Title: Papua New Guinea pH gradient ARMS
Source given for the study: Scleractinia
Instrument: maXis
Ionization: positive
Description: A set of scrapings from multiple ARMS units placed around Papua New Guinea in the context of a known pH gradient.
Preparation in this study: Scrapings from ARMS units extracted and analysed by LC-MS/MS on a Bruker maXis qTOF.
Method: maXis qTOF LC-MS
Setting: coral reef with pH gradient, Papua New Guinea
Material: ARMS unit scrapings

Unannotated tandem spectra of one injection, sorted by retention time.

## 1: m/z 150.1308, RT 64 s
strong (>30%): 134.0952 135.1039
medium (5-30%): 108.0735 119.0692 120.0831 121.0229 136.1038

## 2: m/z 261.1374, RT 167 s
strong (>30%): 95.0887 101.9439 105.0700 106.9037 110.0731 112.0719 114.0866 117.0690 119.0910 119.9178 126.0954 130.0638 139.0756 141.1084 142.0556 143.0227 147.0854 148.0755 152.9943 157.1013 163.1366 170.1033 172.0321 172.1313 177.1228 180.0644 180.9441 187.9470 190.9355 200.9272 201.1599 202.1591 215.9874 216.1776 219.1697 245.2065

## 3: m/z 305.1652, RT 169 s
strong (>30%): 110.0688 112.9902 113.0262 118.0638 120.0442 121.0843 125.0694 128.8930 128.9789 130.9322 136.0389 136.1108 137.0784 139.1061 143.0441 158.0998 164.1167 173.9928 175.0602 175.1208 176.0702 193.1169 196.9189 197.1256 198.9180 204.8477 206.1258 206.1572 208.0762 210.1166 227.0290 234.9323 250.8230 261.1618 280.9393 300.9585

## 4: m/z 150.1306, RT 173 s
strong (>30%): 135.1029
medium (5-30%): 91.0535 96.0518 107.0849 108.0784 118.0632 119.8612 120.0817 134.0942 136.1085
weak (<5%): 90.9773 106.0638 106.0884 108.9132 119.0684 122.0895

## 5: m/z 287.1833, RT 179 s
strong (>30%): 105.0675 189.1181
medium (5-30%): 103.0602 113.0643 116.9291 120.0848 122.0952 134.0615 141.0635 143.1148 144.1388 148.0767 157.0830 182.9548 198.9798 205.1099 207.0269 208.9540 214.1196 217.1121 220.0958 223.1296 230.9079 231.0833 233.9968 234.9339 238.1064 242.0442 249.0862 256.0730 256.9528 258.1154 259.1139 262.9218 264.9514 270.9489

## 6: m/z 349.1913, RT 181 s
strong (>30%): 120.0809 125.9880 128.1191 136.0680 138.0564 145.0864 162.0327 162.9163 163.1264 164.0682 166.0088 172.0294 173.0646 178.9950 188.0314 198.8674 201.1218 211.0899 218.1101 219.1047 220.9321 226.0704 230.0376 230.9259 236.9039 237.1368 238.0356 239.1392 243.1755 263.1237 268.0670 311.1772 313.1921 322.1378 330.1926 333.0666

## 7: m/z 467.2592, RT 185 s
strong (>30%): 111.0775 132.0756 141.0634 141.1036 154.0471 159.0696 169.1027 175.0654 183.0759 183.1109 187.1430 195.1411 201.1190 201.1444 203.0457 240.1652 240.8720 242.1122 244.9976 248.8913 253.1196 263.8897 265.7163 277.1081 282.0812 291.9090 300.1786 323.1173 331.3472 337.1178 350.6620 353.8669 366.0857 378.4228 382.4093 424.0217

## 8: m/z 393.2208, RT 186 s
strong (>30%): 102.0563 115.0855 120.0825 127.0490 129.1023 134.9985 138.0633 147.1142 157.1002 159.0896 164.0324 182.0834 185.0901 185.1632 188.0149 193.0973 199.0918 202.0881 203.0994 209.9808 211.0752 219.0957 233.1266 235.1151 238.0074 249.9692 253.1384 261.0650 277.1457 279.1286 282.2882 291.0321 323.1564 351.9785 362.0146 363.1212

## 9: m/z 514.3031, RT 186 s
strong (>30%): 187.1058
medium (5-30%): 128.0807 136.0758 143.1177 169.0940 183.1511 188.1090 189.1081 199.1424 211.1070 215.1025 246.1232 255.1149 270.0091 270.0713 278.1173 282.1817 302.2058 305.0425 308.1580 323.0562 325.1953 328.0404 329.1913 333.0373 342.1644 350.0507 351.1911 355.0019 378.8755 417.0180 449.0301 451.2892 485.7943 489.1735 496.2505

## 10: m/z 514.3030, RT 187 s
strong (>30%): 169.1312 187.1047 512.2668
medium (5-30%): 117.0755 137.0947 138.0167 144.0384 183.1405 188.1134 196.0346 197.1256 199.1875 203.1024 211.0991 212.1409 225.1676 232.9340 243.1276 254.1085 260.0886 283.0648 303.1618 312.1856 335.1985 346.9970 349.0539 379.1782 397.4408 409.2839 424.2226 432.1957 449.2078 470.1403 493.2630 511.2686 512.3108

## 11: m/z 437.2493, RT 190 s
strong (>30%): 104.1073 120.0814 123.0479 135.0102 143.0822 166.0807 171.0676 179.1043 191.0702 209.1168 213.1567 214.9182 216.1103 245.0787 252.0949 263.0209 267.9499 268.0965 289.1479 295.0288 297.0869 299.1486 301.1450 309.0814 319.8595 321.1350 339.6918 352.0238 356.2109 357.9785 361.1788 364.2414 380.2021 404.2106 435.0513 435.2029

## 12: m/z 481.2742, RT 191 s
strong (>30%): 111.0356 136.0830 145.0745 152.8835 157.1029 159.0923 159.1149 171.1509 189.0891 223.1058 224.1564 225.0721 252.1043 258.2432 269.1533 282.1180 295.0458 296.1168 298.1168 316.1082 332.9033 334.9071 336.0226 339.0684 348.0916 373.1759 376.0456 376.6672 381.1107 389.7023 408.0689 414.1824 418.1816 452.0468 458.2544 479.3158

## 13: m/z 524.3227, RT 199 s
strong (>30%): 215.1362
medium (5-30%): 107.0478 110.0961 121.0800 123.0921 143.1156 158.9594 171.0755 181.1289 197.0939 209.1082 214.1342 216.1442 217.0887 224.1088 228.1731 246.0238 255.0709 264.1728 268.1650 270.8540 275.1816 282.1817 292.1688 301.2142 303.1342 311.8378 336.9391 354.2267 366.2536 368.0001 375.4170 384.0382 407.9124 410.1140 413.1424

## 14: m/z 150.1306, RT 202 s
strong (>30%): 134.0949 135.1027
medium (5-30%): 90.9753 91.0551 103.9570 106.0637 107.0708 107.0930 116.9298 120.0807 121.0865 122.0915 129.0579 135.0679 135.9042 136.1047 136.1479 136.9502 138.0962 148.1153 150.1268
weak (<5%): 119.0692

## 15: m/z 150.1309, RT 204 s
strong (>30%): 134.0945 135.1026 136.1033
medium (5-30%): 93.0715 94.0648 107.0766 108.0798 115.0579 118.0638 118.9238 119.0736 120.0828 122.0608 122.1004 137.1040 145.8762

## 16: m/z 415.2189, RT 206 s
strong (>30%): 219.0981
medium (5-30%): 93.0658 107.9640 120.0857 126.0328 145.0554 179.1017 187.1376 196.1072 197.0475 197.9733 205.0729 207.9214 220.1005 222.8917 231.0290 231.9495 236.0014 236.9562 237.1125 264.0711 264.8770 276.0374 280.1494 280.8861 295.1999 301.0588 308.1795 310.0691 311.0336 317.1354 318.2031 322.1810 330.9456 336.3731 382.9470

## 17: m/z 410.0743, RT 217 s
strong (>30%): 214.9690 216.9673
medium (5-30%): 121.0691 121.0976 122.0323 126.0172 129.0106 135.0773 139.0851 143.1207 147.1096 165.0488 171.1172 194.1034 206.0831 215.9721 222.8979 251.0785 255.1186 269.9214 274.9110 274.9473 280.8561 291.1278 308.0573 313.1748 314.8889 323.2071 335.1369 341.2380 345.0611 351.1806 351.2179 355.2726 394.2694 408.2082

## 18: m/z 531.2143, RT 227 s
strong (>30%): 115.0365 234.0303 239.1054 263.1660 303.1236 309.0288 316.8800 324.8942 348.7527 406.1774 430.1814 431.1164 448.1581 449.1575 475.1871 502.9592 510.1259
medium (5-30%): 150.1349 193.0864 204.0139 226.0793 240.1713 247.1424 248.9196 291.1512 319.0919 333.0884 333.4118 340.1466 343.1843 371.3633 417.1037 420.1333 456.1266 468.1874 476.1727

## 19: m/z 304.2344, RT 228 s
strong (>30%): 244.2045
medium (5-30%): 107.0828 109.1043 122.1026 136.1122 175.1313 201.0711 202.1608 214.1545 245.2053 246.2141
weak (<5%): 74.0863 125.0004 128.0696 129.0693 130.0706 131.0859 132.0848 133.1006 134.1075 135.1027 145.0995 146.0590 148.1141 157.0156 157.1004 173.1354 174.1253 182.9171 185.1255 189.0207 205.0386 207.1042 215.1873 222.1466 263.2196

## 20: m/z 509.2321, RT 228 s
strong (>30%): 221.1262 334.1151 421.1575 473.1978 491.2072
medium (5-30%): 128.0336 144.0647 153.0640 169.1286 178.0840 196.0903 222.1302 238.1493 245.1130 253.0975 271.0799 283.0850 284.0066 288.1126 298.0996 302.1128 310.1039 318.8743 324.1557 326.9063 340.7379 349.2399 388.2032 392.1525 406.1655 410.1766 412.1840 414.1725 419.2039 431.2505 492.2107

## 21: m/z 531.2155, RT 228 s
strong (>30%): 94.0706 117.0733 122.0740 171.1092 189.1302 284.1911 340.1137 343.1693 357.2370 362.3749 363.0951 365.1306 417.0063 448.1603 449.1609 457.1644 474.1840 496.2733 513.2549
medium (5-30%): 128.9472 165.0614 185.1580 201.0429 205.0756 227.1730 237.1124 238.1616 312.9175 356.0005 453.1393 455.1029 472.1448 487.2568 488.2150 517.2666 528.3242

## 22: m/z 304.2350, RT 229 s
strong (>30%): 244.2051
medium (5-30%): 105.0698 107.0826 109.0999 119.0886 122.1046 143.0010 145.1078 148.1103 149.1247 159.1146 162.1312 163.1287 181.9839 188.1352 190.0533 194.1190 201.0566 201.1667 205.1864 208.0356 216.1701 216.9240 220.9642 222.1462 230.0916 245.2079 246.2156 247.0919 249.9313 251.1220 262.2302 263.2173 271.0368 274.8904 299.0688

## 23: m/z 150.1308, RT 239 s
strong (>30%): 134.0961 135.1031
medium (5-30%): 106.0656 118.0635 119.0759 120.0804 121.0822 134.1262 135.9392 136.1069 137.1135
weak (<5%): 91.0495 148.1131

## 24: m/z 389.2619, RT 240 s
strong (>30%): 100.1137 109.0628 115.9863 121.1019 130.0911 133.0128 136.0761 142.0154 143.0871 147.0831 156.0695 157.1030 173.0860 175.0919 187.0695 190.0483 194.9578 206.0345 219.9837 228.1551 232.9265 243.1013 255.0518 257.0997 259.9829 265.8886 270.9851 282.1183 291.1040 291.9944 301.0796 329.1775 331.2063 349.9137 370.2715 380.8546

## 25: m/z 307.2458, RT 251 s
strong (>30%): 305.1580
medium (5-30%): 107.9660 131.0005 135.0055 143.9906 153.0804 182.8659 184.0763 185.0523 196.1297 202.1251 204.1134 211.1301 214.1544 219.0134 227.1429 233.0539 236.1510 242.0100 246.0579 246.8922 247.0704 248.2073 249.1112 250.9364 251.1193 258.0992 259.0465 260.1271 261.2196 267.1229 268.9411 281.1127 282.0244 299.1175 299.2346

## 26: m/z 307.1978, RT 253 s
strong (>30%): 109.0649 109.1007 305.1444
medium (5-30%): 105.0700 110.1053 130.0638 135.1097 145.1009 147.0758 148.1094 149.0980 151.0725 154.9279 155.0567 157.0830 158.9995 159.1175 163.1417 165.0900 177.0249 180.0270 186.9225 186.9415 189.1193 190.0153 192.9400 193.0395 195.0828 216.0108 216.0343 239.9526 244.0859 261.1779 288.0930 292.9507 298.2303

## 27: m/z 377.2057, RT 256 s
strong (>30%): 135.0802
medium (5-30%): 95.0693 107.0536 119.0477 119.0737 127.0066 136.0794 142.9371 159.1075 160.1182 163.0376 165.0360 166.0705 171.1146 174.0769 175.0314 184.0603 209.1167 210.1227 231.1016 232.9418 233.0785 234.1492 235.8669 237.0758 246.9050 247.0551 259.9605 263.1276 278.0681 284.0404 284.1779 294.1375 297.2517 332.1814 360.1661

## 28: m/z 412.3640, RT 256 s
strong (>30%): 236.1987 254.2095 255.2086
medium (5-30%): 100.0798 113.0263 126.0887 135.0149 138.0870 139.0874 144.0815 160.9504 163.1113 184.9551 185.0390 195.8788 207.1015 208.1712 214.9476 227.0883 240.0791 256.2184 272.0542 276.9011 277.9619 288.0087 290.1676 295.0495 304.8972 325.1422 330.0585 331.0760 333.1833 348.0797 378.0981 393.2072 395.9152

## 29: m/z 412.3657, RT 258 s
strong (>30%): 101.0600 236.1998 254.2104
medium (5-30%): 98.9742 100.0721 109.1047 120.0837 121.0606 135.0799 137.1347 159.1178 164.9366 179.9821 187.0345 187.1107 189.1608 190.9992 194.0118 207.0532 219.1407 220.0904 236.2373 240.8604 250.8741 252.0291 255.0587 256.2074 312.1373 318.1541 323.2198 327.0871 346.1606 363.0505 366.1629 374.1810 398.1921

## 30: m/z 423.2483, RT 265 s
strong (>30%): 283.1408 341.1838
medium (5-30%): 111.0710 112.0716 133.0492 135.0099 136.9710 138.0188 144.0716 151.1117 152.0379 179.0693 186.1176 191.0781 197.0526 203.0766 208.0959 223.8909 241.1044 245.0938 251.0223 260.1179 265.1161 268.1286 272.0403 295.1342 311.1678 312.9627 319.1047 319.1865 321.1522 328.2313 337.1744 379.1582 389.1792 423.2459

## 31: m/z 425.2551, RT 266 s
strong (>30%): 283.1397 341.1844
medium (5-30%): 100.1094 101.0255 123.0763 185.0899 186.0578 189.0724 191.0764 193.0916 203.0803 225.0209 228.0944 229.1024 236.1995 238.9419 242.0963 249.1296 255.1147 278.1071 284.1470 293.0045 297.1137 304.9798 311.1788 312.1675 312.1921 324.0512 325.2454 330.1848 339.1777 342.1904 363.2158 370.0714 407.2377 423.2106

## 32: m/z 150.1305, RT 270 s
strong (>30%): 134.0956 135.1032
medium (5-30%): 91.0569 93.0695 107.0683 120.0808 136.1062 148.1153
weak (<5%): 92.0509 94.0706 106.0660 108.0732 108.0962 136.9339

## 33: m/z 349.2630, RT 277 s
strong (>30%): 100.1118 146.1156
medium (5-30%): 91.0553 101.1147 109.1028 110.8974 111.1134 119.0912 121.1030 125.0986 139.1040 147.1165 149.1298 153.0511 159.1147 160.9203 161.0642 161.9671 175.1527 187.1475 190.1583 191.1035 197.0785 211.1019 211.1568 217.1857 221.1515 268.9383 283.2362 285.0746 291.1232 309.0644 311.1567 318.2319 331.1882 347.1830

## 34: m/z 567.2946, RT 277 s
strong (>30%): 115.0410 139.1110 146.1172 147.1315 158.9671 168.0385 202.0972 205.1530 209.0193 272.1267 280.0931 281.1934 283.1056 296.2612 298.8806 318.9530 345.1132 370.1455 377.2050 389.8955 400.1590 427.0565 430.0312 444.3373 449.0441 464.2735 471.2595 482.8962 506.2193 506.3089 509.4036 520.1866 521.4038 541.2485 550.3757 565.2902

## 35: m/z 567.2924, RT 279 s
strong (>30%): 100.1116 109.1003 123.1185 133.1068 146.1148 150.0911 177.1281 197.0055 217.0739 233.1937 243.1415 251.1666 253.1355 253.1577 259.0722 261.1006 266.0864 282.8539 286.8949 295.1483 308.1374 371.0758 387.6815 405.2194 422.2491 422.6705 432.1171 460.2162 467.1890 468.2306 469.1909 470.1576 489.0728 549.2510 552.3280 565.2371

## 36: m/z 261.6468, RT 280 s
strong (>30%): 105.0686 107.0847 111.1149 113.9863 141.0725 147.1090 156.9877 165.0123 173.1217 185.1357 186.0005 194.1215 207.0863 207.9952 212.7842 213.9907 226.8634 229.0810 238.9481 241.0690 246.1321 247.0947 254.2092 255.0159

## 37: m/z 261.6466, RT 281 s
strong (>30%): 54.9926 113.9833 147.9673 152.9545 154.0418 166.0827 166.8068 174.9965 184.1190 187.0689 187.0961 206.1109 207.1007 207.9723 208.9292 213.1270 221.0469 223.0606 225.1043 231.1340 236.9523 243.0974 244.1318 253.0652 260.1367

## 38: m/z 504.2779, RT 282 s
strong (>30%): 105.0330 107.9678 154.0418 182.0831 198.1491 210.9506 219.2073 221.0972 280.8451 283.9756 291.1370 292.9191 299.1168 303.2130 304.1112 322.9234 342.9632 349.1906 369.1413 390.3340 391.1833 392.0857 399.1715 405.8355 408.2929 414.1570 428.1740 440.1291 454.1978 460.2705 470.2512 474.2215 475.1884 476.1955 486.2557 487.2543

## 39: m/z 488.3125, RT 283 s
strong (>30%): 113.0685 123.0787 128.9834 135.1166 181.0993 207.0956 212.0829 212.9475 214.1256 217.1237 235.1337 237.9313 250.9459 252.1138 259.0786 266.0831 271.0701 303.1133 339.2663 345.1643 348.9238 351.1505 366.0858 390.1031 402.1764 403.1988 408.2820 413.2555 413.2836 428.1382 448.1876 460.2718 461.2672 470.2879 472.2788 474.2704

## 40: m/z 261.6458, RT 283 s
strong (>30%): 118.0378 120.0769 125.0360 133.0655 142.0082 149.0931 164.9387 166.0165 168.0691 170.9687 173.0123 177.0195 179.0217 185.0145 198.9517 203.9571 205.0956 207.9327 208.0159 214.9795 215.0262 219.0901 219.1460 236.9377 237.1185 244.1262 245.1410 246.0892 258.7744 259.1459
medium (5-30%): 110.1043 174.1372
